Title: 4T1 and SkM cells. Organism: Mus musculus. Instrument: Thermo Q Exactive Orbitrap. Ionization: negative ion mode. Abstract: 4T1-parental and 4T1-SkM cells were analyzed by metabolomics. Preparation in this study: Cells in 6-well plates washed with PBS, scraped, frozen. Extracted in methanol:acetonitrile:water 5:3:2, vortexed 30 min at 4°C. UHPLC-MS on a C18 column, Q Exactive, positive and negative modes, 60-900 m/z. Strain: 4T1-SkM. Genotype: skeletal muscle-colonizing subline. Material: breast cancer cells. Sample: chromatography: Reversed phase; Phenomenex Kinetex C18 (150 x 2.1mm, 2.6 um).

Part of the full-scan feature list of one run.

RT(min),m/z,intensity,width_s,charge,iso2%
4.78,192.890,2.5e3,4,-,-
4.79,198.931,4.3e3,11,-,-
4.79,125.054,3.7e3,3,-,-
4.79,161.011,3.3e3,7,-,-
4.79,235.170,2.5e3,5,-,-
4.80,230.955,4.0e3,5,-,-
4.80,111.038,3.6e3,8,-,-
4.80,201.112,3.1e3,4,-,-
4.80,163.039,3.1e3,7,-,-
4.80,184.875,2.8e3,5,-,-
4.81,76.969,2.5e4,4,-,-
4.81,185.092,3.8e3,23,-,-
4.81,172.027,3.8e3,4,-,-
4.81,391.021,3.8e3,5,-,-
4.81,123.030,3.7e3,4,-,-
4.81,227.165,3.2e3,8,-,-
4.81,377.005,4.0e3,10,-,-
4.81,250.867,3.0e3,4,-,-
4.82,154.086,3.5e3,11,-,-
4.82,144.029,3.3e3,11,-,-
4.82,233.046,2.8e3,5,-,-
4.83,122.966,3.6e3,7,-,-
4.83,216.013,3.0e3,5,-,-
4.83,112.022,3.0e3,6,-,-
4.84,83.032,4.2e3,6,-,-
4.84,102.026,3.1e3,9,-,-
4.86,161.044,3.2e4,6,-,-
4.86,129.018,4.3e3,4,-,-
4.86,163.024,3.2e3,5,-,-
4.87,138.018,5.5e3,4,-,-
4.87,173.046,4.1e3,9,-,-
4.87,102.063,3.6e3,9,-,-
4.87,208.104,2.5e3,4,-,-
4.88,91.029,7.8e4,4,-,-
4.88,76.969,2.4e4,10,-,-
4.88,113.925,2.4e3,4,-,-
4.89,84.008,5.4e4,44,-,-
4.89,112.026,4.0e3,7,-,-
4.89,184.889,3.6e3,6,-,-
4.89,134.071,3.6e3,6,-,-
4.89,165.077,3.0e3,3,-,-
4.89,343.140,2.8e3,7,-,-
4.89,135.038,2.5e3,3,-,-
4.90,162.030,3.5e3,9,-,-
4.90,168.102,3.0e3,6,-,-
4.91,183.138,3.4e3,4,-,-
4.92,153.066,4.7e3,29,-,-
4.92,285.083,4.6e3,10,-,-
4.93,209.102,3.3e3,5,-,-
4.93,233.154,3.1e3,4,-,-
4.93,123.044,2.6e3,3,-,-
4.93,123.901,2.4e3,4,-,-
4.93,100.998,1.4e4,2,-,-
4.94,129.018,4.2e3,5,-,-
4.95,83.032,4.4e3,2,-,-
4.95,98.954,4.0e3,7,-,-
4.95,172.027,3.4e3,3,-,-
4.96,91.029,8.4e4,5,-,-
4.96,125.054,3.6e3,8,-,-
4.96,149.023,3.4e3,8,-,-
